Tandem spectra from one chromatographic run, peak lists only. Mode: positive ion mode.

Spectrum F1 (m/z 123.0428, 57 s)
[79.0139,31]
[80.0566,34]
[88.0212,35]
[95.0447,34]
[100.0319,6]
[105.0365,30]
[123.0437,100]

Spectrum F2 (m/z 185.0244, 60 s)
[114.0893,36]
[117.9784,100]
[125.9523,37]
[139.9804,41]
[140.9938,37]
[143.9817,44]
[143.9976,88]
[148.0417,62]
[149.9784,46]
[157.9935,37]
[161.9685,76]
[162.0012,48]
[165.0352,43]
[167.9730,44]

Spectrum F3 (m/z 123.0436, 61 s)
[79.0214,22]
[79.0828,5]
[88.0248,18]
[94.1184,7]
[97.0320,7]
[102.0365,19]
[105.0322,18]
[119.9670,16]
[123.0439,100]

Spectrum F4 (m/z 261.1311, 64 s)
[84.9611,61]
[105.0336,65]
[143.9984,58]
[177.0040,55]
[203.0354,73]
[213.9816,62]
[215.0649,52]
[221.1545,74]
[221.9950,61]
[225.0686,66]
[236.9965,62]
[244.0113,62]
[245.0697,46]
[261.1326,100]

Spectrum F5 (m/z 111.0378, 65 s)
[87.0021,69]
[87.0836,12]
[88.0219,71]
[90.0077,21]
[97.0266,100]
[97.9922,22]
[99.0104,34]
[102.0363,26]
[109.0184,26]

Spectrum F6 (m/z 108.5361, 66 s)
[80.1099,2]
[87.0038,47]
[89.5085,19]
[97.0302,6]
[97.5130,29]
[98.1379,3]
[98.5103,100]
[98.5973,5]
[98.6309,2]
[100.3085,19]
[100.6493,10]

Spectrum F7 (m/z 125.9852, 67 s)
[78.9963,62]
[83.0858,89]
[84.9636,64]
[106.9894,89]
[111.9967,98]
[115.0449,100]

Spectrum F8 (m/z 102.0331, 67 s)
[79.0178,91]
[84.9585,40]
[88.0228,100]
[97.0271,83]
[97.9909,14]

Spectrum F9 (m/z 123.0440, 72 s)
[78.0449,15]
[79.0171,55]
[80.0601,15]
[82.0241,12]
[88.0222,59]
[89.0239,18]
[91.0264,12]
[92.0278,12]
[97.0275,16]
[100.0309,32]
[102.0348,36]
[105.0283,12]
[111.0353,27]
[123.0432,100]

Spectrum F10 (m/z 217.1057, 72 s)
[115.9809,11]
[154.9991,17]
[158.9172,18]
[159.9716,19]
[171.9931,15]
[176.9325,15]
[184.1046,24]
[191.0584,14]
[193.0068,14]
[194.9435,21]
[197.9994,19]
[209.0633,20]
[210.9822,14]
[217.1062,100]

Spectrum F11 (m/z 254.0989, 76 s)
[97.9902,37]
[126.9518,53]
[133.9660,36]
[136.0729,46]
[172.0983,100]
[185.9925,30]
[192.9434,57]
[226.0512,58]
[230.0202,30]
[237.2098,38]
[239.1490,53]
[240.0353,56]
[242.9364,32]
[254.1025,32]

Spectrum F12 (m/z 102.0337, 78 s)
[79.0163,83]
[79.1112,5]
[84.9582,36]
[88.0226,100]
[90.0172,21]
[90.9307,7]
[91.0274,18]
[92.0966,12]
[97.0287,92]

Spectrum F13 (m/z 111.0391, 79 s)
[77.9362,33]
[78.0012,47]
[87.0046,50]
[88.0194,60]
[96.0071,91]
[97.0294,100]
[99.0137,42]
[100.0259,36]
[105.0163,46]
[108.9087,17]
[109.0332,37]

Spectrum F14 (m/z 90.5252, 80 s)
[79.0173,39]
[86.1162,29]
[88.0221,100]

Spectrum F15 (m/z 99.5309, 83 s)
[79.0185,42]
[88.0220,100]
[97.0298,70]
[97.9512,32]

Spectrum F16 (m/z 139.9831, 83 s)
[74.9275,17]
[80.9452,17]
[82.0238,9]
[98.0220,8]
[99.9845,9]
[102.9727,13]
[105.0286,12]
[115.9684,9]
[116.9664,30]
[121.9696,9]
[129.0599,13]
[132.9993,13]
[137.9841,9]
[139.9824,100]

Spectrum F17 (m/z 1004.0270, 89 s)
[533.0960,12]
[651.3717,13]
[702.2795,12]
[712.1508,11]
[744.9155,9]
[853.4522,8]
[877.0316,8]
[881.6714,10]
[907.1252,11]
[927.6110,10]
[943.9964,100]
[944.1545,12]
[944.9775,19]
[945.9944,9]

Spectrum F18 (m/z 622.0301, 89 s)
[228.9154,22]
[269.9323,23]
[333.2179,17]
[352.9583,18]
[354.3492,28]
[393.9734,31]
[453.8858,20]
[475.9141,20]
[486.8804,24]
[529.0961,18]
[539.5605,18]
[539.9982,20]
[559.1030,18]
[622.0253,100]

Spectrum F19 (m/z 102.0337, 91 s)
[78.8995,2]
[79.0167,84]
[82.0257,19]
[82.1122,15]
[84.9578,16]
[88.0224,100]
[92.1026,6]
[97.0271,93]
[100.0244,22]

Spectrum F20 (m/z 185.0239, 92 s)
[96.9580,49]
[117.9790,40]
[121.0808,37]
[125.9885,27]
[136.0107,28]
[139.0886,35]
[141.9569,28]
[142.9773,31]
[143.9673,39]
[143.9947,100]
[162.0120,27]
[163.1181,50]
[165.9874,27]
[180.0250,27]

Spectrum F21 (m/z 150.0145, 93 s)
[105.0285,65]
[106.9752,59]
[121.9705,29]
[122.0342,52]
[126.9745,64]
[131.9763,68]
[132.0024,43]
[133.0015,41]
[141.1548,5]
[150.0143,100]

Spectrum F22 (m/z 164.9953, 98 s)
[124.0896,78]
[133.0610,70]
[138.9852,84]
[140.9823,49]
[141.8595,38]
[141.9732,79]
[142.0395,100]
[142.0845,97]

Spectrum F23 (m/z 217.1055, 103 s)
[124.9682,31]
[143.9939,29]
[158.9324,27]
[163.1154,24]
[167.0004,30]
[172.9699,27]
[193.9446,29]
[194.9446,55]
[195.9405,25]
[198.9464,26]
[206.7616,7]
[212.9534,27]
[214.0170,21]
[217.1066,100]

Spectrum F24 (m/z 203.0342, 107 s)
[81.0344,44]
[84.9584,40]
[90.9457,40]
[97.9899,100]
[101.0606,34]
[115.9766,34]
[143.9969,55]
[149.0135,35]
[150.9761,31]
[162.0036,44]
[162.9988,47]
[164.0077,34]
[167.9883,32]
[198.0359,42]

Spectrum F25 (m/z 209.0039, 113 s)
[82.0239,24]
[84.9593,56]
[144.0015,46]
[150.9400,21]
[164.9568,36]
[167.0137,23]
[172.9573,22]
[175.0922,23]
[182.1011,22]
[185.9888,100]
[186.9815,22]
[187.0630,27]
[194.1140,23]
[195.9855,25]

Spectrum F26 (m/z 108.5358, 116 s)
[76.7505,5]
[89.5047,55]
[97.5105,50]
[97.9882,27]
[98.0217,46]
[98.5103,100]
[98.6585,35]
[98.6862,45]

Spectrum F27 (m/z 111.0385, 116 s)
[77.9974,31]
[87.0033,35]
[88.0212,57]
[91.0235,25]
[96.0062,30]
[96.1079,14]
[97.0268,83]
[98.0177,24]
[99.0150,100]
[100.0269,31]

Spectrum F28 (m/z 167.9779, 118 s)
[107.9582,26]
[121.9672,28]
[125.9827,38]
[126.9496,27]
[139.9845,45]
[140.0043,35]
[143.9700,24]
[143.9989,32]
[144.9610,43]
[149.9655,57]
[150.0201,27]
[150.0420,25]
[154.9679,24]
[167.9792,100]

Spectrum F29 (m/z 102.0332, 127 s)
[79.0070,32]
[88.0229,100]
[91.0274,36]
[94.9092,4]
[97.0255,44]

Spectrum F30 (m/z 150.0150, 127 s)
[84.9612,62]
[88.0120,40]
[97.0322,39]
[105.0304,43]
[107.0882,40]
[121.9769,52]
[122.0231,32]
[127.9912,48]
[131.9692,41]
[132.0066,64]
[132.0812,36]
[137.9908,45]
[148.1025,32]
[150.0147,100]

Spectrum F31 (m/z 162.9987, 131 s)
[80.9423,27]
[98.9529,30]
[101.9639,19]
[105.0322,20]
[118.9392,20]
[122.9712,18]
[127.0412,34]
[138.9902,19]
[138.9969,22]
[139.9831,100]
[140.9866,54]
[143.9943,23]
[156.9531,29]
[162.9951,40]

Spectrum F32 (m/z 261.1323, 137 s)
[143.9966,23]
[144.9761,25]
[148.0904,30]
[160.9944,31]
[162.0059,24]
[172.9960,23]
[178.9990,25]
[186.1228,34]
[203.0394,25]
[220.9687,23]
[220.9923,26]
[221.0499,30]
[222.0445,25]
[261.1310,100]

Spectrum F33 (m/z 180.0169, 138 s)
[84.9631,34]
[95.9756,32]
[97.0753,47]
[107.9748,100]
[109.0642,40]
[111.9716,47]
[128.1623,4]
[139.9596,31]
[142.9770,21]
[143.9987,34]
[149.0186,37]
[155.9737,32]
[162.0076,39]

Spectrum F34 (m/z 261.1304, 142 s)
[143.9941,19]
[159.0004,20]
[162.0053,46]
[186.1096,20]
[203.0564,24]
[209.1214,28]
[221.0525,35]
[221.0843,32]
[237.0114,21]
[238.0563,19]
[239.9466,25]
[240.0728,29]
[255.9547,22]
[261.1325,100]

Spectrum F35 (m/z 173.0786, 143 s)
[87.0412,43]
[90.9062,66]
[111.0857,56]
[114.0934,99]
[132.0334,72]
[133.0061,47]
[143.9976,41]
[144.9620,40]
[150.0152,98]
[152.0018,42]
[152.0190,58]
[155.1036,46]
[160.0324,79]
[173.0776,100]

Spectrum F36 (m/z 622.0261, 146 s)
[191.9581,24]
[261.3152,27]
[291.9404,22]
[292.9332,25]
[312.9350,28]
[331.9662,21]
[380.4395,26]
[426.8224,22]
[470.0397,25]
[477.9832,26]
[510.9587,25]
[531.9278,28]
[555.9828,23]
[622.0282,100]

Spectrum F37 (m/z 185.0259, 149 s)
[84.9594,55]
[109.1141,57]
[125.0344,57]
[135.0568,51]
[135.1146,50]
[142.9604,60]
[143.9991,100]
[145.1103,58]
[153.0108,69]
[161.9950,65]
[163.1129,83]
[172.0977,52]
[179.9835,53]
[181.0799,52]

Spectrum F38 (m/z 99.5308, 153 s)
[87.0039,32]
[88.0208,100]
[96.0106,42]
[97.0265,52]
[97.9943,39]
[98.0139,21]

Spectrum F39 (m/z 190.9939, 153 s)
[87.0466,9]
[96.9382,8]
[104.9856,8]
[119.0505,15]
[121.9676,8]
[130.0840,10]
[133.9799,8]
[139.9819,9]
[142.0561,9]
[149.9479,12]
[149.9680,28]
[166.9806,15]
[167.9777,100]
[168.9788,11]

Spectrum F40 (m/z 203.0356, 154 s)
[83.0496,71]
[101.0607,41]
[103.0511,60]
[105.0304,44]
[111.1127,38]
[114.9704,55]
[118.9633,64]
[143.9950,44]
[160.9742,38]
[161.0978,49]
[162.0034,100]
[162.9980,55]
[173.0693,54]
[197.0134,49]

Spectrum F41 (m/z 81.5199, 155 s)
[79.0150,100]

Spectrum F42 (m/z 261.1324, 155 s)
[97.9883,23]
[126.0351,23]
[143.9957,26]
[158.8246,36]
[172.9437,30]
[180.9781,21]
[190.1067,22]
[207.1476,25]
[215.0535,20]
[222.0119,25]
[233.1882,33]
[239.1614,20]
[240.0693,31]
[261.1304,100]

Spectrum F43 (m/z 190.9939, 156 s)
[109.9381,9]
[111.0813,10]
[130.0856,12]
[130.9890,8]
[132.9028,10]
[139.9823,24]
[149.9374,13]
[149.9683,12]
[166.9812,10]
[167.9788,100]
[168.9588,12]
[168.9876,11]
[185.9873,8]
[190.9945,11]

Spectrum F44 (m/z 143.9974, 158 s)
[84.0438,31]
[84.9572,100]
[98.0593,20]
[102.0566,23]
[102.9709,35]
[104.0060,12]
[121.9748,42]
[122.0165,63]
[125.9838,29]
[127.0349,28]
[132.0424,44]
[135.9061,20]
[142.0348,44]
[143.9987,29]

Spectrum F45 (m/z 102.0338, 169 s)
[79.0180,88]
[84.9578,22]
[88.0224,100]
[89.0205,30]
[90.1194,9]
[90.9044,10]
[91.0238,22]
[97.0310,72]
[99.8990,8]
[100.0302,21]
[102.0367,27]

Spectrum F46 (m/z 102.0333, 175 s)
[79.0173,87]
[87.9974,5]
[88.0226,100]
[89.0258,20]
[91.0293,17]
[97.0271,66]
[99.9485,5]

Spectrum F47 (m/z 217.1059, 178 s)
[85.1007,17]
[105.0327,18]
[136.0617,24]
[140.9991,17]
[158.0842,12]
[162.9760,14]
[164.9107,10]
[166.0668,15]
[172.0966,17]
[173.0853,10]
[176.9279,23]
[176.9597,18]
[194.9410,29]
[217.1044,100]

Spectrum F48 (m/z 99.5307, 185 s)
[79.0158,7]
[80.0211,27]
[87.1190,7]
[88.0237,57]
[90.0041,27]
[90.9496,22]
[97.0282,100]
[97.9569,16]
[98.0002,10]

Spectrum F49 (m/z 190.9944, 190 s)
[87.0428,24]
[102.9663,30]
[119.0510,29]
[121.9714,46]
[126.9630,29]
[129.0369,25]
[133.9821,24]
[139.9815,98]
[141.9801,24]
[146.9721,28]
[149.9622,76]
[154.9596,26]
[166.9795,43]
[167.9772,100]

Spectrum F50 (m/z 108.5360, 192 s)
[87.0039,100]
[88.0232,90]
[90.9458,51]
[95.0080,76]
[96.0106,66]
[97.0283,55]
[98.0179,74]
[105.8962,64]
[106.0309,79]

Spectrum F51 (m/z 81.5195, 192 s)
[75.4463,4]
[78.7685,25]
[79.0162,100]
[79.0317,57]

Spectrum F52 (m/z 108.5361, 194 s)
[86.0016,100]
[87.0041,98]
[95.0118,55]
[96.0047,89]
[97.0290,97]
[97.9942,45]
[98.1143,12]
[106.0353,68]
[107.0198,88]

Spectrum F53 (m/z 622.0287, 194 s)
[204.9842,17]
[209.9786,15]
[228.9179,14]
[248.9164,14]
[257.0750,14]
[382.9228,14]
[413.3929,14]
[422.1991,19]
[449.2249,14]
[477.5062,20]
[494.4497,14]
[521.3900,19]
[558.0258,17]
[622.0286,100]

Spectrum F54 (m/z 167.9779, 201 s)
[82.0238,20]
[84.9581,23]
[88.0140,18]
[98.9573,23]
[116.9629,43]
[125.0841,19]
[136.9490,17]
[139.0487,23]
[139.9857,56]
[143.9977,21]
[149.9647,20]
[154.9947,29]
[155.9888,27]
[167.9777,100]

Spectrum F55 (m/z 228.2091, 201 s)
[105.0368,28]
[149.0600,67]
[159.9872,85]
[168.9772,76]
[183.1515,59]
[185.9903,47]
[186.9568,100]
[191.0348,57]
[200.0138,51]
[203.9641,71]
[209.1186,64]
[212.0991,76]
[212.1744,61]
[213.9708,85]

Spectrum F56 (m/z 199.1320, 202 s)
[115.0730,7]
[115.9791,6]
[141.9758,5]
[156.1379,6]
[167.1857,6]
[173.9810,7]
[175.9455,5]
[177.0160,4]
[178.0139,6]
[183.1485,23]
[184.1592,4]
[192.7810,5]
[194.9541,4]
[199.1328,100]

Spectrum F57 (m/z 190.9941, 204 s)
[112.0874,25]
[121.0150,32]
[123.0091,28]
[126.9480,23]
[131.0937,28]
[140.9800,23]
[149.9437,29]
[155.1059,22]
[166.9827,40]
[167.9789,100]
[168.0247,24]
[168.9803,24]
[169.9683,38]
[177.0388,29]

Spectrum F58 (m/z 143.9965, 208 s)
[83.0245,53]
[83.0825,27]
[84.9559,33]
[97.9925,13]
[103.0050,44]
[103.9556,40]
[104.0042,44]
[104.0184,55]
[114.0325,60]
[115.9107,15]
[122.0204,100]
[129.0148,57]
[131.9581,44]
[143.9943,31]

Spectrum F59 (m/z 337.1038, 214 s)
[119.0828,63]
[183.0303,45]
[199.0953,51]
[202.1084,76]
[212.9366,53]
[215.8506,48]
[223.9105,44]
[242.9555,66]
[250.9631,45]
[276.9844,62]
[297.8690,44]
[309.1008,46]
[320.2914,55]
[337.1040,100]

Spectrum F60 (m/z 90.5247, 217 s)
[79.0161,62]
[79.5200,54]
[80.5963,22]
[81.5236,26]
[85.5079,15]
[85.5208,20]
[87.0055,21]
[88.0226,100]
[88.5212,48]
[90.5270,19]

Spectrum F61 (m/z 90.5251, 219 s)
[79.0033,38]
[79.0158,45]
[79.1253,12]
[79.1784,27]
[87.2469,5]
[88.0222,100]
[90.5234,66]

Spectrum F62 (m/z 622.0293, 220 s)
[172.0897,28]
[216.1248,30]
[250.8806,27]
[269.9382,34]
[292.9375,29]
[333.0611,30]
[352.9612,41]
[391.9822,32]
[420.7255,29]
[455.9711,31]
[519.3853,35]
[532.8194,31]
[540.0165,28]
[622.0277,100]

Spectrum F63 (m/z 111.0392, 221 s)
[79.0178,31]
[88.0027,53]
[88.0241,91]
[88.0381,20]
[90.0116,12]
[97.0264,100]
[99.0138,72]
[100.0260,35]
[106.0170,40]
[106.0354,38]
[109.0020,6]

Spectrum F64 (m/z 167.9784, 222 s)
[84.9591,100]
[85.0252,40]
[99.0479,53]
[110.0088,74]
[115.9680,56]
[125.9858,65]
[126.9831,53]
[133.0928,50]
[139.9805,41]
[141.9729,39]
[144.0035,41]
[144.9640,60]
[164.9970,65]
[167.9776,66]

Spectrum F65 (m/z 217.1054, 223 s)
[88.9524,20]
[95.0484,16]
[120.9729,13]
[157.0277,9]
[158.0783,9]
[159.1024,16]
[164.9967,8]
[172.0084,12]
[181.0311,16]
[198.9289,17]
[206.8466,19]
[214.9450,11]
[215.0237,18]
[217.1046,100]

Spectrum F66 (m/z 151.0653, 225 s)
[107.0673,38]
[108.0840,53]
[126.9829,53]
[132.0064,95]
[132.1059,23]
[133.0009,41]
[137.0577,67]
[140.0556,74]
[142.0628,100]

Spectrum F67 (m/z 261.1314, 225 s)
[107.0488,17]
[125.0323,15]
[141.0031,20]
[160.9889,18]
[168.1142,19]
[174.1061,16]
[178.9947,19]
[196.0289,19]
[197.0156,17]
[200.9221,14]
[206.0126,11]
[219.9614,12]
[221.0449,17]
[261.1281,100]

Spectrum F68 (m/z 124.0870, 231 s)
[84.9535,12]
[96.0648,9]
[124.0856,100]

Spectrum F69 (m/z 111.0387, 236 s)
[79.0687,4]
[87.0025,46]
[88.0236,100]
[97.0260,48]
[97.9902,24]
[99.0143,41]
[99.9066,31]
[100.0298,69]
[100.9946,7]

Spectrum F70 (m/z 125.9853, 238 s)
[78.9820,72]
[84.9603,63]
[91.0082,85]
[101.8515,7]
[107.0592,75]
[108.9560,82]
[124.0539,91]
[125.9857,100]

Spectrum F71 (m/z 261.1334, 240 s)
[132.9414,60]
[143.9963,42]
[160.9927,41]
[173.9278,54]
[174.1350,39]
[186.1115,42]
[194.0022,39]
[201.1196,40]
[204.0257,50]
[214.0368,56]
[225.1967,53]
[235.0982,42]
[240.0041,58]
[261.1306,100]

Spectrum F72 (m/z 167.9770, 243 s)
[84.9618,46]
[95.0816,35]
[105.9677,61]
[121.9762,54]
[123.0397,39]
[125.9873,43]
[126.9563,32]
[127.0459,35]
[143.9953,45]
[144.9975,34]
[149.9537,51]
[149.9715,44]
[162.0069,100]
[167.9778,73]

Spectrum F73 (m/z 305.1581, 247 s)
[81.0703,59]
[113.0682,52]
[169.0467,75]
[179.0150,62]
[187.0000,62]
[191.1032,64]
[205.1182,62]
[206.9961,55]
[221.0544,62]
[247.0818,52]
[261.0143,57]
[265.0804,66]
[265.1549,65]
[305.1552,100]

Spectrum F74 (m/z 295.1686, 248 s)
[84.0419,50]
[153.0845,61]
[159.0804,63]
[188.9463,44]
[197.0162,58]
[235.0409,53]
[235.1359,58]
[237.1111,100]
[238.1265,36]
[248.0046,47]
[252.9447,44]
[255.0962,55]
[285.8959,39]
[288.8990,58]

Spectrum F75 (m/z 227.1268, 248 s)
[107.0470,16]
[113.9621,13]
[114.0924,23]
[133.9637,15]
[145.9280,12]
[161.9897,14]
[167.0465,19]
[180.0199,16]
[185.9871,18]
[191.0151,14]
[195.0063,18]
[205.0923,26]
[209.1123,23]
[227.1262,100]

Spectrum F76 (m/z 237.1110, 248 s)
[105.0304,27]
[121.0979,23]
[135.9639,24]
[136.0057,21]
[158.0287,28]
[163.0822,27]
[172.0271,24]
[176.9301,22]
[178.9936,23]
[183.1106,25]
[195.9681,20]
[218.9546,25]
[225.0032,23]
[237.1110,100]

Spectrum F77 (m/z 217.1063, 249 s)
[114.1362,11]
[117.0556,11]
[123.0816,10]
[133.9292,11]
[151.9818,19]
[155.0784,16]
[169.9888,13]
[170.9882,12]
[192.9462,12]
[194.9508,9]
[200.9682,12]
[205.0240,13]
[215.1351,11]
[217.1061,100]

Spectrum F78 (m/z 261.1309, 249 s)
[126.9854,20]
[135.0012,16]
[143.9962,64]
[160.9910,24]
[202.0203,17]
[220.0267,20]
[221.1518,15]
[236.0843,11]
[237.1149,22]
[238.0404,16]
[250.9531,26]
[253.9351,17]
[259.1255,16]
[261.1301,100]

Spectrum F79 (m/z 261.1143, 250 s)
[93.0702,70]
[143.9937,87]
[160.9841,66]
[163.0161,73]
[178.9988,45]
[179.9550,100]
[179.9950,62]
[203.0371,93]
[204.0344,70]
[221.0186,59]
[221.0452,75]
[237.0811,79]
[238.0354,56]
[240.0197,63]

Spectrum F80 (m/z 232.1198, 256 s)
[87.0408,43]
[96.0844,38]
[143.9983,41]
[158.9997,32]
[162.0071,51]
[171.9877,37]
[172.0974,100]
[173.1054,86]
[174.0012,51]
[182.9086,44]
[189.0387,44]
[204.0540,54]
[207.9348,65]
[230.1404,39]

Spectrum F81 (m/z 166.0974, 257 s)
[84.9628,63]
[87.9987,50]
[96.9576,38]
[97.9901,50]
[108.9622,49]
[124.0864,100]
[125.9842,81]
[132.0717,58]
[143.9935,42]
[145.0069,53]
[145.0644,54]
[149.9701,51]
[162.0072,66]
[166.0999,82]

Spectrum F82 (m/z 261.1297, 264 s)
[85.0763,21]
[102.0500,24]
[110.0898,22]
[147.9567,32]
[158.9894,16]
[162.9191,33]
[177.0485,27]
[180.0184,26]
[203.0308,47]
[208.9045,19]
[215.0235,21]
[220.9322,16]
[240.7342,18]
[261.1271,100]

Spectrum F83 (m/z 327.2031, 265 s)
[206.1036,35]
[214.1215,100]
[215.1210,27]
[216.0948,34]
[230.0857,38]
[232.1349,38]
[234.0199,38]
[267.2134,39]
[278.0559,50]
[280.9343,28]
[287.0185,30]
[287.1128,32]
[305.0056,33]
[311.1577,28]

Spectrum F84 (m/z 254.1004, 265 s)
[87.0388,26]
[90.9739,19]
[107.0467,23]
[172.0976,99]
[184.9008,23]
[186.1167,35]
[213.0168,23]
[214.1206,32]
[232.0291,20]
[237.1356,50]
[237.2138,20]
[239.1422,19]
[247.9630,19]
[254.0971,100]

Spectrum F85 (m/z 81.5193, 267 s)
[79.0155,100]
[79.0773,26]
[79.5182,65]

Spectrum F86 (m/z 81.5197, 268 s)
[79.0163,100]
[79.1181,27]

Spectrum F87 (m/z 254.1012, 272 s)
[87.0446,24]
[95.0835,25]
[170.9725,30]
[172.0961,100]
[173.1057,59]
[184.9717,25]
[194.0773,23]
[195.9792,27]
[220.0267,31]
[232.9786,29]
[236.1331,23]
[237.0383,23]
[239.1507,24]
[252.1703,31]

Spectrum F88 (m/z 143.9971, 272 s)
[84.9593,48]
[103.9573,28]
[104.0087,100]
[120.9776,35]
[121.9944,52]
[122.0198,53]
[125.0948,43]
[125.9829,96]
[129.9487,20]
[131.9622,32]
[133.9775,55]
[140.9444,23]
[143.9944,51]

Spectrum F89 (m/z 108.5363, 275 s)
[87.0056,100]
[97.0345,71]
[106.0343,75]

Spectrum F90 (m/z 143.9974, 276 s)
[83.0189,39]
[84.9576,100]
[85.0273,45]
[101.0808,62]
[109.0975,50]
[122.0244,82]
[122.9584,5]
[131.9556,45]
[133.0496,50]
[143.9971,56]

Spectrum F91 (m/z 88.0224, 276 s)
[79.0140,43]
[86.0017,38]
[88.0223,100]

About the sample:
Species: Pan troglodytes
Acquired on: maXis
Preparation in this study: Skin swabs extracted; C18 reversed-phase LC-MS/MS, positive mode, maXis qTOF.
Sample: material: skin swab; method: C18 reversed-phase, positive mode, maXis
Project: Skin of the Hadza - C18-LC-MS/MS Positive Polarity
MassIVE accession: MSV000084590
